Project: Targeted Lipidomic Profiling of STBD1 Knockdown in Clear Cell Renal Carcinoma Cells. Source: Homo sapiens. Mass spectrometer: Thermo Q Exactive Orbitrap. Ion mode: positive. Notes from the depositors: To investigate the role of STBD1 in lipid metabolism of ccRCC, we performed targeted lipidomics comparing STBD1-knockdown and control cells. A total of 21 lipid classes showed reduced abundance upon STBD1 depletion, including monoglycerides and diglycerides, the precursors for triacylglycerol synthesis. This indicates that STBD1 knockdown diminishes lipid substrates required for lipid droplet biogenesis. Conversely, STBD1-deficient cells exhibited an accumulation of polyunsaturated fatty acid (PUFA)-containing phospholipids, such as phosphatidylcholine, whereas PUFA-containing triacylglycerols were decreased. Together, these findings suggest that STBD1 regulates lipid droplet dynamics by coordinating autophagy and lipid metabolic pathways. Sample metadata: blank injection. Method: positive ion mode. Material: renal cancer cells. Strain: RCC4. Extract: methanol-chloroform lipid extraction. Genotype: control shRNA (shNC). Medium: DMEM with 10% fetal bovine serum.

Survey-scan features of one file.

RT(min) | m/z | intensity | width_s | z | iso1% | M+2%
14.59 | 546.8317 | 2.6e4 | 33 | - | - | -
14.59 | 258.0975 | 2.5e4 | 10 | - | - | -
14.59 | 688.5214 | 2.4e4 | 20 | - | - | -
14.59 | 716.5524 | 2.2e4 | 15 | - | - | -
14.59 | 344.8656 | 2.2e4 | 12 | - | - | -
14.59 | 343.2116 | 1.7e4 | 25 | - | - | -
14.62 | 503.9772 | 2.5e5 | 6 | 2 | 50 | -
14.62 | 278.8932 | 7.9e4 | 162 | - | - | -
14.62 | 1069.3139 | 5.0e4 | 6 | - | - | -
14.62 | 381.2977 | 3.3e4 | 18 | - | - | -
14.62 | 272.2582 | 3.0e4 | 10 | - | - | -
14.62 | 432.4421 | 2.8e4 | 10 | - | - | -
14.62 | 281.2111 | 2.8e4 | 15 | - | - | -
14.62 | 255.1590 | 2.7e4 | 16 | - | - | -
14.62 | 208.1332 | 2.6e4 | 12 | - | - | -
14.62 | 399.3469 | 2.2e4 | 13 | - | - | -
14.62 | 692.8360 | 2.0e4 | 15 | - | - | -
14.62 | 213.1848 | 1.9e4 | 12 | - | - | -
14.62 | 263.2004 | 1.8e4 | 12 | - | - | -
14.62 | 659.5141 | 1.7e4 | 89 | - | - | -
14.62 | 266.1732 | 1.7e4 | 38 | - | - | -
14.65 | 522.5613 | 1.4e5 | 5 | - | - | -
14.65 | 701.6055 | 9.6e4 | 8 | 1 | 29 | -
14.65 | 385.2940 | 3.7e4 | 193 | - | - | -
14.65 | 644.4949 | 2.9e4 | 238 | 1 | 49 | -
14.65 | 552.5075 | 1.7e4 | 61 | - | - | -
14.68 | 675.5909 | 4.2e4 | 7 | - | - | -
14.71 | 727.6219 | 5.8e4 | 7 | 1 | 54 | -
14.71 | 721.5076 | 1.8e4 | 21 | - | - | -
14.73 | 578.6243 | 2.2e5 | 7 | 1 | 50 | -
14.76 | 926.7582 | 3.0e4 | 23 | 1 | 45 | -
14.76 | 988.8179 | 2.6e4 | 6 | - | - | -
14.79 | 737.7522 | 6.2e4 | 7 | - | - | -
14.79 | 756.7665 | 4.7e4 | 7 | - | - | -
14.79 | 633.5800 | 1.8e4 | 11 | - | - | -
14.81 | 777.7444 | 2.9e5 | 8 | 1 | 49 | -
14.81 | 900.7428 | 1.2e5 | 18 | 1 | 52 | 18
14.81 | 690.7859 | 1.2e5 | 7 | - | - | -
14.81 | 874.7268 | 4.9e4 | 16 | 1 | 58 | -
14.81 | 605.5510 | 2.0e4 | 46 | - | - | -
14.84 | 636.6661 | 9.0e4 | 7 | - | - | -
14.87 | 514.5212 | 2.3e4 | 8 | 2 | 84 | -
14.90 | 858.6959 | 7.0e4 | 8 | 1 | 58 | -
14.90 | 880.6785 | 2.6e4 | 7 | - | - | -
14.90 | 922.7237 | 2.1e4 | 16 | 1 | 66 | -
14.92 | 700.6586 | 4.0e5 | 7 | 1 | 47 | -
14.92 | 678.6767 | 1.5e5 | 7 | 1 | 53 | -
14.92 | 660.6658 | 1.4e5 | 7 | 1 | 45 | -
14.92 | 592.6401 | 2.9e4 | 8 | - | - | -
14.95 | 527.5288 | 7.0e4 | 8 | 2 | 72 | -
14.95 | 1054.0493 | 3.7e4 | 5 | - | - | -
14.98 | 438.1974 | 3.3e4 | 180 | - | - | -
15.06 | 295.9566 | 3.6e4 | 68 | - | - | -
15.06 | 1030.8208 | 2.4e4 | 10 | 1 | 98 | -
15.09 | 216.9227 | 1.8e5 | 125 | - | - | -
15.09 | 410.8564 | 4.6e4 | 123 | - | - | -
15.09 | 557.4461 | 3.4e4 | 31 | - | - | -
15.09 | 666.5074 | 3.2e4 | 25 | - | - | -
15.09 | 690.5065 | 2.8e4 | 183 | - | - | -
15.09 | 342.8689 | 2.7e4 | 80 | - | - | -
15.09 | 233.1535 | 2.7e4 | 13 | - | - | -
15.09 | 672.5265 | 2.2e4 | 18 | - | - | -
15.09 | 297.2061 | 2.2e4 | 15 | - | - | -
15.09 | 263.1641 | 2.1e4 | 20 | - | - | -
15.09 | 445.1200 | 2.0e4 | 10 | - | - | -
15.09 | 437.8755 | 1.9e4 | 49 | - | - | -
15.09 | 274.8811 | 1.8e4 | 26 | - | - | -
15.09 | 258.2428 | 1.7e4 | 56 | - | - | -
15.11 | 579.6188 | 2.5e5 | 6 | - | - | -
15.11 | 414.2699 | 3.4e4 | 160 | - | - | -
15.11 | 707.4919 | 2.8e4 | 115 | - | - | -
15.11 | 413.3243 | 2.4e4 | 97 | - | - | -
15.11 | 284.9100 | 2.3e4 | 15 | - | - | -
15.11 | 447.9043 | 2.1e4 | 33 | - | - | -
15.11 | 325.2373 | 2.0e4 | 46 | - | - | -
15.11 | 732.7466 | 2.0e4 | 43 | - | - | -
15.11 | 489.9452 | 1.8e4 | 13 | - | - | -
15.11 | 290.2843 | 1.7e4 | 23 | - | - | -
15.11 | 288.2533 | 1.7e4 | 70 | - | - | -
15.14 | 510.0100 | 6.2e4 | 7 | 2 | 69 | -
15.17 | 680.6926 | 9.5e4 | 7 | 1 | 54 | -
15.19 | 573.4890 | 2.6e4 | 15 | - | - | -
15.19 | 721.5073 | 2.0e4 | 10 | - | - | -
15.22 | 898.7152 | 3.2e4 | 12 | - | - | -
15.22 | 884.7446 | 2.1e4 | 12 | - | - | -
15.22 | 1447.9632 | 1.8e4 | 7 | 1 | 86 | -
15.25 | 1443.0073 | 2.0e4 | 8 | 1 | 63 | -
15.33 | 729.6372 | 7.4e4 | 12 | 1 | 49 | -
15.36 | 877.7844 | 6.5e4 | 8 | 1 | 58 | -
15.36 | 883.7428 | 5.1e4 | 12 | - | - | -
15.41 | 257.2667 | 2.0e4 | 28 | - | - | -
15.41 | 268.2270 | 1.8e4 | 59 | - | - | -
15.44 | 606.6547 | 3.2e5 | 6 | 1 | 48 | -
15.44 | 901.6467 | 2.3e5 | 6 | 1 | 69 | -
15.44 | 907.7286 | 2.3e5 | 6 | 1 | 79 | -
15.44 | 294.9518 | 1.5e5 | 115 | - | - | -
15.44 | 740.6760 | 9.4e4 | 8 | - | - | -
15.44 | 218.9197 | 5.9e4 | 188 | - | - | -
15.44 | 279.1591 | 4.9e4 | 16 | - | - | -
15.44 | 577.4237 | 4.5e4 | 12 | - | - | -
15.44 | 441.2985 | 3.2e4 | 10 | - | - | -
15.44 | 328.2563 | 2.9e4 | 21 | - | - | -
15.44 | 290.2113 | 1.9e4 | 38 | - | - | -
15.44 | 219.1742 | 1.9e4 | 13 | - | - | -
15.47 | 1244.3624 | 3.9e5 | 6 | 1 | 107 | 77
15.47 | 1243.3625 | 3.0e5 | 6 | - | - | -
15.47 | 766.6919 | 1.1e5 | 10 | - | - | -
15.47 | 771.6471 | 9.9e4 | 10 | 1 | 45 | -
15.47 | 239.2248 | 6.5e4 | 191 | - | - | -
15.47 | 298.2457 | 5.7e4 | 90 | - | - | -
15.47 | 1423.9626 | 5.3e4 | 8 | 1 | 63 | 42
15.47 | 600.4685 | 5.3e4 | 80 | - | - | -
15.47 | 928.7733 | 3.4e4 | 20 | 1 | 58 | -
15.47 | 902.7567 | 3.1e4 | 15 | 1 | 55 | -
15.47 | 258.2791 | 2.6e4 | 87 | - | - | -
15.47 | 257.1381 | 2.4e4 | 18 | - | - | -
15.47 | 402.8246 | 2.3e4 | 101 | - | - | -
15.47 | 208.8909 | 2.2e4 | 69 | - | - | -
15.47 | 768.7011 | 2.1e4 | 7 | - | - | -
15.47 | 357.2272 | 2.1e4 | 29 | - | - | -
15.47 | 328.2478 | 1.8e4 | 11 | - | - | -
15.47 | 789.6211 | 1.8e4 | 13 | - | - | -
15.47 | 209.1172 | 1.8e4 | 59 | - | - | -
15.50 | 1419.0075 | 4.6e4 | 8 | 1 | 94 | -
15.50 | 549.4881 | 4.0e4 | 8 | - | - | -
15.50 | 1401.9811 | 3.8e4 | 8 | - | - | -
15.50 | 528.5358 | 3.6e4 | 7 | - | - | -
15.50 | 1445.9400 | 2.3e4 | 7 | - | - | -
15.50 | 547.4725 | 1.8e4 | 7 | - | - | -
15.52 | 718.8166 | 3.1e5 | 7 | 1 | 52 | -
15.52 | 575.5038 | 1.6e5 | 15 | 1 | 42 | -
15.52 | 1449.9786 | 7.2e4 | 10 | 1 | 75 | -
15.52 | 1427.9966 | 7.1e4 | 10 | 1 | 82 | -
15.52 | 1445.0232 | 6.9e4 | 11 | 1 | 98 | -
15.52 | 1471.9581 | 4.4e4 | 8 | 1 | 96 | -
15.52 | 1493.9403 | 3.4e4 | 11 | 1 | 76 | -
15.55 | 792.7083 | 7.0e4 | 11 | 1 | 62 | -
15.55 | 797.6633 | 6.1e4 | 11 | 1 | 63 | -
15.55 | 641.5120 | 2.1e4 | 10 | 1 | 52 | -
15.58 | 694.6139 | 2.1e5 | 5 | - | - | -
15.58 | 620.6710 | 1.2e5 | 7 | - | - | -
15.58 | 602.5231 | 8.9e4 | 13 | - | - | -
15.58 | 1475.9938 | 6.5e4 | 11 | 1 | 100 | -
15.58 | 1497.9754 | 4.2e4 | 10 | 1 | 86 | -
15.58 | 716.5504 | 2.4e4 | 10 | - | - | -
15.58 | 519.5313 | 2.1e4 | 8 | 2 | 77 | -
15.58 | 1032.8587 | 1.8e4 | 7 | - | - | -
15.58 | 474.2685 | 1.7e4 | 10 | - | - | -
15.61 | 728.6187 | 3.0e5 | 5 | 1 | 49 | 13
15.61 | 723.6633 | 1.3e5 | 5 | 1 | 46 | -
15.61 | 744.5926 | 9.6e4 | 5 | 1 | 33 | -
15.61 | 1471.0384 | 7.6e4 | 10 | 1 | 77 | -
15.61 | 1454.0130 | 6.9e4 | 10 | 1 | 79 | -
15.61 | 385.3475 | 5.7e4 | 8 | - | - | -
15.61 | 367.3362 | 4.7e4 | 13 | - | - | -
15.61 | 599.5045 | 3.2e4 | 11 | - | - | -
15.61 | 1519.9584 | 3.0e4 | 10 | 1 | 89 | -
15.61 | 1058.8735 | 2.3e4 | 8 | - | - | -
15.66 | 823.6791 | 6.7e4 | 11 | 1 | 55 | -
15.66 | 818.7235 | 6.4e4 | 13 | 1 | 60 | 22
15.66 | 849.6946 | 5.9e4 | 10 | - | - | -
15.68 | 899.7112 | 6.9e4 | 8 | 1 | 53 | -
15.68 | 873.6951 | 4.3e4 | 15 | - | - | -
15.68 | 868.7403 | 3.4e4 | 13 | - | - | -
15.71 | 369.3515 | 1.3e5 | 6 | 1 | 30 | -
15.71 | 780.7078 | 7.3e4 | 10 | 1 | 43 | -
15.71 | 894.7549 | 6.4e4 | 8 | 1 | 73 | -
15.71 | 754.6927 | 2.9e4 | 10 | - | - | -
15.71 | 354.8945 | 2.7e4 | 33 | - | - | -
15.71 | 269.1745 | 2.6e4 | 19 | - | - | -
15.71 | 261.2212 | 2.2e4 | 106 | - | - | -
15.71 | 681.4839 | 2.1e4 | 49 | - | - | -
15.71 | 296.2301 | 2.1e4 | 20 | - | - | -
15.71 | 207.1380 | 1.9e4 | 95 | - | - | -
15.71 | 601.4723 | 1.8e4 | 100 | - | - | -
15.74 | 1317.3814 | 2.4e5 | 5 | 1 | 124 | -
15.74 | 801.8535 | 6.6e4 | 10 | - | - | -
15.74 | 540.4475 | 6.3e4 | 115 | - | - | -
15.74 | 920.7700 | 5.4e4 | 10 | 1 | 83 | -
15.74 | 925.7265 | 5.0e4 | 10 | 1 | 86 | -
15.74 | 283.2631 | 4.4e4 | 73 | - | - | -
15.74 | 744.8323 | 2.5e4 | 13 | - | - | -
15.74 | 341.2682 | 2.5e4 | 247 | - | - | -
15.74 | 325.2735 | 2.4e4 | 44 | - | - | -
15.74 | 292.2270 | 2.3e4 | 93 | - | - | -
15.74 | 380.3371 | 2.2e4 | 59 | - | - | -
15.74 | 300.2533 | 1.8e4 | 57 | - | - | -
15.74 | 257.2108 | 1.7e4 | 26 | - | - | -
15.77 | 785.6630 | 5.0e4 | 15 | 1 | 56 | -
15.77 | 465.4531 | 2.3e4 | 91 | - | - | -
15.80 | 946.7866 | 5.9e4 | 10 | 1 | 70 | -
15.80 | 951.7415 | 5.3e4 | 10 | 1 | 72 | -
15.80 | 972.8009 | 5.2e4 | 10 | 1 | 66 | -
15.80 | 811.6792 | 4.7e4 | 13 | 1 | 68 | -
15.80 | 732.8328 | 3.1e4 | 8 | - | - | -
15.80 | 596.5982 | 2.2e4 | 47 | - | - | -
15.80 | 1469.9430 | 1.8e4 | 7 | - | - | -
15.80 | 310.3104 | 1.8e4 | 54 | - | - | -
15.82 | 575.5039 | 1.8e5 | 13 | 1 | 41 | -
15.82 | 1451.9939 | 1.2e5 | 10 | 1 | 93 | -
15.82 | 1447.0382 | 1.2e5 | 11 | 1 | 83 | 47
15.82 | 1430.0124 | 1.1e5 | 10 | 1 | 90 | -
15.82 | 806.7233 | 6.3e4 | 13 | 1 | 59 | -
15.82 | 1473.9734 | 5.8e4 | 11 | 1 | 97 | -
15.82 | 516.3325 | 5.1e4 | 57 | - | - | -
15.82 | 977.7579 | 5.0e4 | 10 | 1 | 66 | -
15.82 | 1495.9579 | 4.6e4 | 10 | 1 | 93 | -
15.82 | 1425.9765 | 4.1e4 | 11 | 1 | 91 | -
15.82 | 1403.9983 | 3.7e4 | 11 | 1 | 90 | -
15.82 | 1421.0223 | 3.3e4 | 15 | 1 | 97 | -
15.82 | 802.8576 | 2.6e4 | 10 | - | - | -
15.82 | 1447.9584 | 2.2e4 | 7 | - | - | -
15.85 | 601.5196 | 2.8e5 | 11 | 1 | 45 | -
15.85 | 827.8696 | 2.7e5 | 7 | 1 | 62 | 21
15.85 | 870.7551 | 1.5e5 | 13 | 1 | 59 | -
15.85 | 1478.0098 | 1.4e5 | 10 | 1 | 76 | -
15.85 | 1456.0274 | 1.3e5 | 10 | 1 | 83 | -
15.85 | 1473.0542 | 1.1e5 | 11 | 1 | 103 | -
15.85 | 1499.9901 | 7.1e4 | 8 | 1 | 90 | -
15.85 | 473.2651 | 6.9e4 | 28 | 1 | 30 | -
15.85 | 1521.9739 | 4.6e4 | 13 | 1 | 120 | -
15.85 | 428.3849 | 3.6e4 | 45 | - | - | -
15.85 | 832.7394 | 3.6e4 | 15 | 1 | 62 | -
15.85 | 837.6952 | 3.4e4 | 10 | 1 | 58 | -
15.85 | 641.5120 | 2.3e4 | 11 | - | - | -
15.85 | 643.5280 | 2.3e4 | 7 | - | - | -
15.88 | 875.7105 | 1.3e5 | 8 | 1 | 61 | -
15.88 | 844.7398 | 6.4e4 | 18 | 1 | 53 | -
15.88 | 850.6980 | 3.7e4 | 10 | - | - | -
15.88 | 858.7552 | 3.0e4 | 16 | - | - | -
15.88 | 863.7106 | 2.4e4 | 11 | - | - | -
15.90 | 488.3008 | 3.9e4 | 33 | - | - | -
15.90 | 757.6685 | 3.4e4 | 6 | - | - | -
15.90 | 213.1483 | 1.8e4 | 28 | - | - | -
15.90 | 279.0933 | 1.8e4 | 31 | - | - | -
15.93 | 815.6530 | 1.4e5 | 6 | 1 | 52 | -
15.93 | 1070.8932 | 8.0e4 | 8 | 1 | 97 | -
15.93 | 878.8170 | 4.8e4 | 6 | - | - | -
15.93 | 627.5354 | 3.8e4 | 13 | - | - | -
15.93 | 453.3979 | 2.3e4 | 62 | - | - | -
15.93 | 285.1703 | 1.8e4 | 16 | - | - | -
15.96 | 1377.3849 | 3.7e5 | 5 | 1 | 135 | -
15.96 | 896.7704 | 2.5e5 | 13 | 1 | 80 | -
15.96 | 901.7258 | 2.0e5 | 13 | 1 | 54 | 23
15.96 | 1096.9102 | 8.3e4 | 6 | - | - | -
15.96 | 841.6689 | 8.3e4 | 8 | 1 | 66 | 25
15.96 | 789.8535 | 6.5e4 | 6 | - | - | -
15.96 | 440.2171 | 6.0e4 | 171 | - | - | -
15.96 | 998.8165 | 5.7e4 | 10 | - | - | -
15.96 | 904.8336 | 4.7e4 | 8 | - | - | -
15.96 | 1461.0542 | 4.5e4 | 5 | 1 | 55 | -
15.96 | 589.5193 | 4.4e4 | 15 | - | - | -
15.96 | 285.2423 | 3.8e4 | 98 | - | - | -
15.96 | 1445.0287 | 3.6e4 | 6 | - | - | -
15.96 | 536.5770 | 3.3e4 | 28 | - | - | -
15.96 | 550.4912 | 3.1e4 | 16 | - | - | -
15.96 | 1466.0077 | 2.3e4 | 6 | - | - | -
15.96 | 297.2060 | 2.2e4 | 34 | - | - | -
15.96 | 271.1540 | 2.0e4 | 28 | - | - | -
15.96 | 201.1121 | 2.0e4 | 59 | - | - | -
15.98 | 1391.4011 | 1.8e5 | 6 | 1 | 125 | -
15.98 | 658.5105 | 4.5e4 | 116 | - | - | -
15.98 | 228.2321 | 3.8e4 | 52 | - | - | -
15.98 | 284.2947 | 3.5e4 | 108 | - | - | -
15.98 | 217.1064 | 2.8e4 | 23 | - | - | -
15.98 | 702.5372 | 2.7e4 | 42 | - | - | -
15.98 | 371.2428 | 2.6e4 | 26 | - | - | -
15.98 | 930.8483 | 2.6e4 | 11 | - | - | -
15.98 | 327.2012 | 2.4e4 | 39 | - | - | -
15.98 | 355.2478 | 2.3e4 | 65 | - | - | -
15.98 | 211.1328 | 2.3e4 | 46 | - | - | -
15.98 | 281.1745 | 2.2e4 | 23 | - | - | -
15.98 | 512.5044 | 2.1e4 | 16 | - | - | -
15.98 | 356.3523 | 2.1e4 | 41 | - | - | -
15.98 | 1444.0257 | 1.9e4 | 8 | - | - | -
15.98 | 832.2408 | 1.8e4 | 16 | - | - | -
15.98 | 280.8899 | 1.7e4 | 11 | - | - | -
16.01 | 851.7103 | 3.8e5 | 11 | 1 | 58 | -
16.01 | 867.6840 | 6.6e4 | 10 | - | - | -
16.01 | 890.8165 | 3.6e4 | 8 | - | - | -
16.01 | 283.2823 | 2.0e4 | 28 | - | - | -
16.04 | 746.8478 | 3.7e5 | 5 | - | - | -
16.04 | 338.0926 | 1.1e5 | 217 | - | - | -
16.04 | 272.9696 | 5.7e4 | 72 | - | - | -
16.04 | 275.2774 | 2.8e4 | 36 | - | - | -
16.04 | 916.8319 | 2.7e4 | 8 | - | - | -
16.04 | 208.1331 | 2.3e4 | 19 | - | - | -
16.04 | 249.2210 | 1.8e4 | 12 | - | - | -
16.04 | 313.2009 | 1.8e4 | 51 | - | - | -
16.06 | 369.3516 | 2.4e5 | 7 | - | - | -
16.06 | 736.5499 | 8.5e4 | 7 | 1 | 39 | -
16.06 | 893.7000 | 6.5e4 | 8 | - | - | -
16.06 | 910.7861 | 5.7e4 | 8 | 1 | 82 | -
16.06 | 915.7414 | 5.2e4 | 7 | - | - | -
16.06 | 339.2893 | 4.8e4 | 34 | - | - | -
16.06 | 884.7708 | 4.0e4 | 15 | - | - | -
16.06 | 942.8480 | 3.9e4 | 8 | - | - | -
16.06 | 1449.9761 | 3.3e4 | 10 | 1 | 120 | -
16.06 | 956.8623 | 2.9e4 | 13 | - | - | -
16.06 | 731.7141 | 2.7e4 | 44 | - | - | -
16.06 | 353.1118 | 2.6e4 | 78 | - | - | -
16.06 | 327.2894 | 2.1e4 | 59 | - | - | -
16.06 | 517.3359 | 2.0e4 | 52 | - | - | -
16.09 | 927.7417 | 4.1e5 | 6 | 1 | 63 | -
16.09 | 948.8025 | 3.3e5 | 6 | 1 | 71 | -
16.09 | 953.7580 | 2.3e5 | 6 | 1 | 67 | -
16.09 | 1475.0685 | 1.3e5 | 10 | 1 | 70 | 32
16.09 | 1423.0390 | 1.1e5 | 10 | 1 | 78 | 35
16.09 | 1458.0433 | 9.2e4 | 10 | 1 | 92 | 39
16.09 | 1406.0118 | 9.2e4 | 8 | 1 | 80 | 41
16.09 | 1449.0529 | 9.0e4 | 10 | 1 | 71 | 39
16.09 | 1480.0242 | 8.4e4 | 15 | 1 | 92 | 53
16.09 | 943.7155 | 8.2e4 | 8 | - | - | -
16.09 | 1427.9945 | 8.1e4 | 13 | 1 | 93 | -
16.09 | 1454.0080 | 7.3e4 | 10 | 1 | 65 | -
16.09 | 1000.8330 | 7.1e4 | 8 | 1 | 65 | -
16.09 | 1432.0259 | 7.1e4 | 12 | 1 | 91 | -
16.09 | 473.2650 | 6.5e4 | 10 | - | - | -
16.09 | 975.8190 | 5.3e4 | 12 | - | - | -
16.09 | 1502.0059 | 5.1e4 | 10 | 1 | 95 | -
16.09 | 969.7306 | 4.8e4 | 8 | - | - | -
16.09 | 936.8010 | 4.2e4 | 15 | 1 | 68 | -
16.09 | 1523.9870 | 3.9e4 | 11 | 1 | 59 | -
16.09 | 1475.9878 | 3.5e4 | 13 | 1 | 115 | -
16.09 | 1471.9582 | 3.5e4 | 11 | 1 | 90 | -
16.09 | 552.5070 | 3.4e4 | 21 | - | - | -
16.09 | 992.8575 | 3.1e4 | 11 | - | - | -
16.09 | 471.4524 | 2.7e4 | 36 | - | - | -
16.09 | 1072.9058 | 2.7e4 | 15 | - | - | -
16.09 | 442.4004 | 2.0e4 | 12 | - | - | -
16.12 | 808.7390 | 3.8e5 | 8 | 1 | 54 | 17
16.12 | 815.7830 | 3.5e5 | 5 | - | - | -
16.12 | 813.6945 | 2.4e5 | 8 | 1 | 67 | 18
16.12 | 782.7232 | 1.5e5 | 10 | 1 | 67 | -
16.12 | 787.6790 | 9.7e4 | 8 | 1 | 75 | -
16.12 | 662.7175 | 6.4e4 | 6 | - | - | -
16.12 | 1005.7882 | 4.1e4 | 8 | - | - | -
16.12 | 979.7729 | 3.1e4 | 15 | - | - | -
16.12 | 1497.9720 | 2.8e4 | 8 | - | - | -
16.12 | 336.3260 | 2.2e4 | 33 | - | - | -
16.12 | 352.2460 | 1.9e4 | 42 | - | - | -
16.12 | 907.2606 | 1.8e4 | 10 | - | - | -
16.15 | 839.7101 | 2.6e5 | 7 | 1 | 55 | 17
16.15 | 255.2317 | 7.1e4 | 91 | - | - | -
16.15 | 665.4605 | 4.7e4 | 33 | - | - | -
16.15 | 276.1957 | 4.2e4 | 54 | - | - | -
16.15 | 579.5341 | 4.0e4 | 34 | - | - | -
16.15 | 392.2878 | 3.5e4 | 34 | - | - | -
16.15 | 353.2674 | 3.5e4 | 41 | - | - | -
16.15 | 239.2003 | 3.3e4 | 52 | - | - | -
16.15 | 217.1949 | 3.1e4 | 24 | - | - | -
16.15 | 342.3086 | 3.1e4 | 33 | - | - | -
16.15 | 722.5285 | 3.0e4 | 70 | - | - | -
16.15 | 513.4195 | 3.0e4 | 59 | - | - | -
16.15 | 568.5667 | 2.6e4 | 57 | - | - | -
16.15 | 257.1745 | 2.4e4 | 57 | - | - | -
16.15 | 601.4720 | 2.3e4 | 13 | - | - | -
16.15 | 688.5212 | 2.3e4 | 37 | - | - | -
16.15 | 421.3523 | 2.3e4 | 52 | - | - | -
16.15 | 344.2279 | 2.2e4 | 52 | - | - | -
16.15 | 660.6767 | 2.2e4 | 54 | - | - | -
16.15 | 266.1727 | 2.1e4 | 15 | - | - | -
16.15 | 291.1949 | 2.1e4 | 60 | - | - | -
16.17 | 1453.4028 | 3.2e5 | 6 | - | - | -
16.17 | 1451.4031 | 2.2e5 | 6 | - | - | -
16.17 | 860.7704 | 2.0e5 | 8 | 1 | 68 | 23
16.17 | 1466.4194 | 1.9e5 | 6 | 1 | 111 | 89
16.17 | 865.7258 | 1.3e5 | 6 | 1 | 62 | -
16.17 | 454.2327 | 9.3e4 | 214 | - | - | -
16.17 | 974.8169 | 8.1e4 | 15 | - | - | -
16.17 | 571.4615 | 4.7e4 | 110 | - | - | -
16.17 | 227.1276 | 4.6e4 | 62 | - | - | -
16.17 | 483.4088 | 4.6e4 | 75 | - | - | -
16.17 | 314.2771 | 4.0e4 | 34 | - | - | -
16.17 | 439.3822 | 3.7e4 | 47 | - | - | -
16.17 | 318.3003 | 3.5e4 | 41 | - | - | -
16.17 | 576.4181 | 3.4e4 | 36 | - | - | -
16.17 | 312.2531 | 3.0e4 | 34 | - | - | -
16.17 | 219.2105 | 2.8e4 | 73 | - | - | -
16.17 | 280.2634 | 2.8e4 | 33 | - | - | -
16.17 | 265.2524 | 2.8e4 | 21 | - | - | -
16.17 | 372.3472 | 2.3e4 | 39 | - | - | -
16.17 | 469.3928 | 2.2e4 | 100 | - | - | -
16.17 | 292.2268 | 2.2e4 | 11 | - | - | -
16.17 | 357.2270 | 2.1e4 | 24 | - | - | -
16.17 | 202.1073 | 2.0e4 | 23 | - | - | -
16.17 | 307.1900 | 1.9e4 | 59 | - | - | -
16.17 | 672.5255 | 1.8e4 | 10 | - | - | -
16.20 | 831.8902 | 2.7e5 | 11 | - | - | -
16.20 | 339.3453 | 1.1e5 | 82 | - | - | -
16.20 | 485.4680 | 2.8e4 | 52 | - | - | -
16.20 | 206.1903 | 2.7e4 | 59 | - | - | -
16.20 | 502.3741 | 2.2e4 | 52 | - | - | -
16.23 | 955.7725 | 3.2e5 | 9 | - | - | -
16.25 | 327.2530 | 2.0e5 | 275 | - | - | -
16.25 | 886.7866 | 1.4e5 | 12 | - | - | -
16.25 | 912.8007 | 1.2e5 | 14 | - | - | -
16.25 | 384.3340 | 1.2e5 | 11 | - | - | -
16.25 | 314.2682 | 1.1e5 | 9 | - | - | -
16.25 | 267.1953 | 1.0e5 | 87 | - | - | -
